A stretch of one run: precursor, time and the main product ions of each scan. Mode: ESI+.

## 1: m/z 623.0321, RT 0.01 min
over 15%: 393.964 / 455.983 / 475.989 / 477.986 / 540.005 / 558.015 / 623.032. up to 15%: 289.932 / 331.945 / 351.950 / 413.970 / 415.967 / 457.977 / 541.007.

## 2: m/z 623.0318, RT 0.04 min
over 15%: 393.963 / 455.982 / 475.991 / 477.984 / 540.004 / 558.015 / 623.031. up to 15%: 289.931 / 331.944 / 351.953 / 413.971 / 415.967 / 457.978 / 541.007.

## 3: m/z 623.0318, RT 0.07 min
over 15%: 393.962 / 475.990 / 477.984 / 540.004 / 558.014 / 623.032. up to 15%: 289.932 / 331.944 / 351.951 / 413.971 / 415.967 / 455.982 / 457.982 / 541.007.

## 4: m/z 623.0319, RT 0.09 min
over 15%: 393.964 / 455.982 / 475.988 / 477.985 / 540.004 / 558.016 / 623.031. up to 15%: 289.932 / 331.945 / 351.951 / 413.970 / 415.966 / 457.979 / 541.006.

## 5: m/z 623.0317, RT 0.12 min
over 15%: 393.963 / 455.982 / 475.990 / 477.984 / 540.005 / 558.015 / 623.032. up to 15%: 289.932 / 331.945 / 351.950 / 395.960 / 413.971 / 415.966 / 541.007.

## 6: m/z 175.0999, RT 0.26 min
over 15%: 70.036 / 118.896 / 130.074 / 136.909 / 154.922. up to 15%: 60.026 / 84.055 / 112.986 / 116.046 / 138.942 / 156.954 / 158.072 / 172.933 / 175.101.

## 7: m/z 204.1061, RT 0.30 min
over 15%: 85.001 / 120.057. up to 15%: 82.038 / 84.017 / 84.054 / 86.004 / 128.048 / 138.069 / 140.049 / 144.081 / 145.028 / 166.066 / 202.089 / 204.109.

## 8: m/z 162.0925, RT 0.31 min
over 15%: 84.016 / 85.001 / 102.066 / 103.013 / 117.033 / 130.042 / 162.092. up to 15%: 70.036 / 86.004 / 98.033 / 98.950 / 104.018 / 138.942 / 156.956.

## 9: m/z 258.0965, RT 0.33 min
over 15%: 86.070 / 104.081 / 124.016 / 124.976 / 166.042 / 184.054. up to 15%: 84.017 / 84.052 / 98.958 / 105.085 / 125.979 / 130.027 / 185.060 / 258.096.

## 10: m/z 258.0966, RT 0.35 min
over 15%: 70.036 / 84.054 / 86.069 / 98.956 / 104.082 / 124.015 / 124.977 / 130.026 / 184.055. up to 15%: 84.017 / 85.001 / 166.044 / 213.109 / 258.096.

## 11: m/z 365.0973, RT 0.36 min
over 15%: 203.035 / 365.099. up to 15%: 86.071 / 113.008 / 130.026 / 134.023 / 157.042 / 165.039 / 175.039 / 182.025 / 182.063 / 185.022 / 189.068 / 346.142.

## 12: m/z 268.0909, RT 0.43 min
over 15%: 136.040 / 137.024 / 152.036. up to 15%: 110.047 / 119.011 / 120.057 / 135.007.

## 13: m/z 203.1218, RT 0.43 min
over 15%: 86.069 / 130.985 / 158.982. up to 15%: 65.015 / 84.017 / 91.028 / 93.007 / 94.013 / 111.019 / 120.031 / 121.017 / 130.042 / 157.051 / 159.985.

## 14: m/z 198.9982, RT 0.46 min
over 15%: 93.007 / 94.015 / 121.016 / 128.987 / 130.984 / 156.984 / 158.983. up to 15%: 65.008 / 91.027 / 111.018 / 118.017 / 120.033 / 152.990 / 157.988.

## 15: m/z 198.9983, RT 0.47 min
over 15%: 93.007 / 94.015 / 121.015 / 128.987 / 130.984 / 156.985. up to 15%: 65.010 / 91.027 / 111.019 / 120.033 / 124.991 / 129.991 / 152.989 / 158.983.

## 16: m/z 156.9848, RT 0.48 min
over 15%: 94.015 / 121.017 / 128.985. up to 15%: 65.011 / 79.025 / 130.043 / 138.985 / 156.987.

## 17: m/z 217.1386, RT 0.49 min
over 15%: 128.987 / 130.985 / 156.984 / 158.981. up to 15%: 72.052 / 91.028 / 93.006 / 94.015 / 111.019 / 134.037 / 135.046 / 152.988 / 157.989 / 170.016.

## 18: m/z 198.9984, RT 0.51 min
over 15%: 93.007 / 94.016 / 111.019 / 121.016 / 128.987 / 130.984 / 156.985 / 158.981. up to 15%: 65.010 / 91.027 / 118.016 / 120.033 / 152.988 / 157.988.

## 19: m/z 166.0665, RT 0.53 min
over 15%: 103.029 / 120.057. up to 15%: 77.010 / 79.027 / 91.028 / 93.043 / 95.023 / 104.032 / 105.019 / 107.024 / 118.041 / 119.049 / 121.060.

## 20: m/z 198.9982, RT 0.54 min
over 15%: 93.006 / 94.014 / 121.015 / 128.986 / 130.984 / 156.986 / 158.981. up to 15%: 65.010 / 120.034 / 124.993 / 129.022 / 138.983 / 152.990 / 157.989.

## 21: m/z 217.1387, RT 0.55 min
over 15%: 124.993 / 128.987 / 130.983 / 134.037 / 135.045 / 156.984 / 158.983 / 170.017. up to 15%: 72.052 / 106.041 / 116.047 / 152.988 / 157.990 / 172.013.

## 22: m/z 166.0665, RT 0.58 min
over 15%: 103.029 / 120.057. up to 15%: 77.011 / 79.026 / 91.028 / 93.043 / 95.023 / 104.033 / 105.019 / 118.041 / 121.060.

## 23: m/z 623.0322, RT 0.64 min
over 15%: 455.981 / 475.992 / 477.984 / 540.004 / 558.014 / 623.032. up to 15%: 289.932 / 331.944 / 351.949 / 353.947 / 393.962 / 413.972 / 415.966 / 541.008.

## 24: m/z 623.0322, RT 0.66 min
over 15%: 393.961 / 475.991 / 477.985 / 540.004 / 558.015 / 623.031. up to 15%: 331.943 / 351.952 / 353.945 / 413.971 / 415.966 / 455.983 / 457.976 / 541.006.

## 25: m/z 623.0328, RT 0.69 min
over 15%: 477.985 / 540.005 / 558.016 / 623.032. up to 15%: 289.931 / 331.945 / 351.951 / 393.964 / 413.971 / 415.966 / 455.982 / 457.980 / 475.990 / 541.006.

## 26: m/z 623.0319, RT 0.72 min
over 15%: 393.964 / 455.982 / 475.991 / 477.985 / 540.004 / 558.015 / 623.032. up to 15%: 289.933 / 331.944 / 351.951 / 413.970 / 415.968 / 457.976 / 541.007.

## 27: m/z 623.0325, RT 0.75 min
over 15%: 393.963 / 455.981 / 475.990 / 477.986 / 540.004 / 558.014 / 623.031. up to 15%: 331.944 / 351.950 / 413.970 / 415.966 / 457.979 / 478.981 / 541.006.

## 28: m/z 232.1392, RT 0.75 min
over 15%: 85.001 / 86.069. up to 15%: 69.039 / 86.002 / 87.072 / 105.042 / 144.079 / 173.040 / 173.058 / 174.066.

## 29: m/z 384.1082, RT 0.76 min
over 15%: 136.040 / 162.057 / 192.035 / 234.048 / 252.059. up to 15%: 120.057 / 130.075 / 148.041 / 163.055 / 188.039 / 193.031 / 206.051 / 253.065.

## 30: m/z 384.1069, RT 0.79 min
over 15%: 136.042 / 162.058 / 188.039 / 192.034 / 234.046 / 252.059. up to 15%: 120.056 / 148.041 / 193.034 / 206.053 / 253.062.

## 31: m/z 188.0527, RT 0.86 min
over 15%: 115.030 / 117.034 / 118.041 / 142.045 / 143.052 / 144.060 / 146.039 / 170.041. up to 15%: 91.027 / 116.035 / 119.045 / 145.065 / 171.039.

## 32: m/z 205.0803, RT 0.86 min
over 15%: 118.041 / 132.058 / 142.043 / 143.051 / 144.058 / 146.038 / 159.072 / 170.041. up to 15%: 91.029 / 115.030 / 117.036 / 119.045 / 130.043 / 188.052.

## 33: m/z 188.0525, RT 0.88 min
over 15%: 91.028 / 115.031 / 117.034 / 118.041 / 142.043 / 143.051 / 144.058 / 146.038. up to 15%: 116.037 / 119.042 / 128.027 / 147.039 / 155.039 / 170.041.

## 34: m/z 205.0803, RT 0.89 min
over 15%: 115.030 / 118.041 / 130.042 / 132.058 / 142.044 / 143.051 / 144.059 / 146.039 / 170.041 / 188.052. up to 15%: 91.028 / 117.035 / 147.042 / 159.071.

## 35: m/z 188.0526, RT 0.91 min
over 15%: 91.028 / 115.030 / 118.041 / 142.044 / 143.051 / 144.058 / 146.039. up to 15%: 116.036 / 117.035 / 119.044 / 145.063 / 155.039 / 169.009 / 170.042.

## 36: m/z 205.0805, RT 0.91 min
over 15%: 115.030 / 118.041 / 130.043 / 132.059 / 142.044 / 143.051 / 144.059 / 146.038 / 170.041 / 188.052. up to 15%: 117.033 / 119.044 / 147.042 / 159.070.

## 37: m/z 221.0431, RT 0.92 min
over 15%: 107.034 / 108.043 / 120.057 / 185.064 / 186.072 / 221.043. up to 15%: 93.044 / 109.046 / 159.060 / 160.063 / 169.042 / 170.050 / 178.116 / 187.075.

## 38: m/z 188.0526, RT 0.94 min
over 15%: 91.028 / 115.030 / 118.041 / 142.043 / 143.051 / 144.058 / 146.038. up to 15%: 116.036 / 117.036 / 119.045 / 141.035 / 147.042 / 155.040 / 170.041.

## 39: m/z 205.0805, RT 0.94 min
over 15%: 115.030 / 118.041 / 130.043 / 132.058 / 142.044 / 143.051 / 144.059 / 146.039 / 159.071 / 170.041. up to 15%: 91.028 / 117.034 / 147.041 / 188.053.

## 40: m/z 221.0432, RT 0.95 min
over 15%: 107.035 / 108.043 / 120.058 / 185.064 / 186.071 / 221.042. up to 15%: 81.029 / 103.028 / 109.048 / 146.049 / 159.061 / 169.044 / 170.053 / 187.074.

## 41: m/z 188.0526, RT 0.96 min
over 15%: 91.028 / 115.030 / 117.034 / 118.041 / 142.043 / 143.051 / 144.058 / 146.039. up to 15%: 92.031 / 116.036 / 119.043 / 147.038 / 155.041 / 170.039.

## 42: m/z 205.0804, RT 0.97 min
over 15%: 115.030 / 118.041 / 130.042 / 132.058 / 142.044 / 143.051 / 144.059 / 146.039 / 170.040. up to 15%: 91.027 / 117.035 / 147.042 / 159.072 / 188.052.

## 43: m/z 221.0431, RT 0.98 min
over 15%: 107.035 / 108.043 / 185.064 / 186.072 / 221.042. up to 15%: 79.001 / 109.047 / 120.057 / 146.051 / 159.057 / 160.068 / 169.043 / 170.053 / 187.074.

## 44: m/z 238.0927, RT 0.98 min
over 15%: 103.029 / 105.045 / 120.057 / 130.043 / 132.058 / 192.085. up to 15%: 91.027 / 107.021 / 117.033 / 119.049 / 121.062 / 133.061 / 135.058 / 166.065.

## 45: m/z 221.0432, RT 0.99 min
over 15%: 107.036 / 108.043 / 185.063 / 186.071 / 221.042. up to 15%: 79.002 / 109.044 / 134.047 / 144.046 / 158.052 / 159.057 / 169.042 / 170.053 / 187.075.

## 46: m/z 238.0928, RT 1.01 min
over 15%: 105.046 / 120.057 / 130.042 / 132.058 / 192.083. up to 15%: 103.028 / 107.026 / 115.031 / 117.033 / 119.050 / 121.058 / 131.047 / 133.060 / 166.068.

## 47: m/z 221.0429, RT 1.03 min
over 15%: 107.036 / 108.043 / 185.064 / 186.072 / 221.044. up to 15%: 98.950 / 112.021 / 169.043 / 170.052.

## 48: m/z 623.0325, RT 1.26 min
over 15%: 393.963 / 455.983 / 475.988 / 477.985 / 540.004 / 558.015 / 623.031. up to 15%: 269.925 / 289.931 / 331.944 / 351.952 / 413.971 / 415.965 / 541.006.

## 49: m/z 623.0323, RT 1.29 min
over 15%: 475.988 / 477.984 / 540.004 / 558.015 / 623.031. up to 15%: 289.931 / 331.944 / 351.951 / 393.963 / 413.971 / 415.967 / 455.983 / 457.980 / 541.005.

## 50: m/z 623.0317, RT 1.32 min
over 15%: 393.963 / 475.989 / 477.983 / 540.004 / 558.016 / 623.032. up to 15%: 289.931 / 331.943 / 351.953 / 353.947 / 413.971 / 415.967 / 455.983 / 541.009.

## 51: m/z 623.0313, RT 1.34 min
over 15%: 393.963 / 475.988 / 477.983 / 540.004 / 558.015 / 623.032. up to 15%: 125.969 / 289.932 / 331.944 / 351.952 / 413.974 / 415.965 / 455.982 / 541.009.

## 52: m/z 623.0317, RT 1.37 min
over 15%: 475.989 / 477.985 / 540.005 / 558.015 / 623.032. up to 15%: 289.930 / 331.946 / 351.953 / 353.946 / 393.964 / 413.970 / 415.966 / 455.982 / 541.007.

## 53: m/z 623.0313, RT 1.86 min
over 15%: 455.983 / 475.989 / 477.985 / 540.003 / 558.015 / 623.031. up to 15%: 289.931 / 331.944 / 351.951 / 393.962 / 413.971 / 415.967 / 457.980 / 541.006.

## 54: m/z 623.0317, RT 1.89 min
over 15%: 393.964 / 475.989 / 477.986 / 540.004 / 558.015 / 623.032. up to 15%: 289.931 / 291.926 / 331.945 / 351.949 / 413.972 / 415.969 / 455.982 / 541.006.

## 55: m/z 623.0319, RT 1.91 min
over 15%: 455.983 / 475.990 / 477.985 / 540.003 / 558.015 / 623.032. up to 15%: 331.944 / 351.950 / 393.964 / 395.959 / 413.971 / 415.967 / 457.979 / 541.007.

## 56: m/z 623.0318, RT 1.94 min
over 15%: 393.962 / 455.982 / 475.990 / 477.985 / 540.005 / 558.015 / 623.032. up to 15%: 289.932 / 331.943 / 351.950 / 413.971 / 415.965 / 457.979 / 541.007.

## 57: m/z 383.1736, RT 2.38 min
over 15%: 70.036 / 149.073 / 162.072 / 177.073. up to 15%: 86.069 / 106.039 / 116.047 / 120.056 / 132.060 / 138.068 / 155.063 / 178.073 / 213.108 / 381.195.

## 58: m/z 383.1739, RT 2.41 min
over 15%: 138.069 / 162.071 / 177.073 / 213.105. up to 15%: 84.018 / 116.046 / 119.064 / 120.058 / 144.059 / 145.042 / 149.073 / 178.075 / 201.106 / 235.093.

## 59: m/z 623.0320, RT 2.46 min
over 15%: 393.964 / 475.991 / 477.985 / 540.004 / 558.016 / 623.032. up to 15%: 289.931 / 331.945 / 351.951 / 413.970 / 415.965 / 455.983 / 457.975 / 541.007.

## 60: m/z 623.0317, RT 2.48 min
over 15%: 393.964 / 455.982 / 475.990 / 477.986 / 540.005 / 558.015 / 623.032. up to 15%: 289.933 / 331.943 / 351.949 / 373.957 / 413.973 / 415.966 / 541.006.

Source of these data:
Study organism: Several mushrooms species
Mass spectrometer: impact HD
Setting: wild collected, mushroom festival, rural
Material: mushroom fruiting body tissue
Extract: methanol
Project: Mount Pisgah Mushrooms 2019 Samples
Tags: Mushrooms, Mount Pisgah
Repository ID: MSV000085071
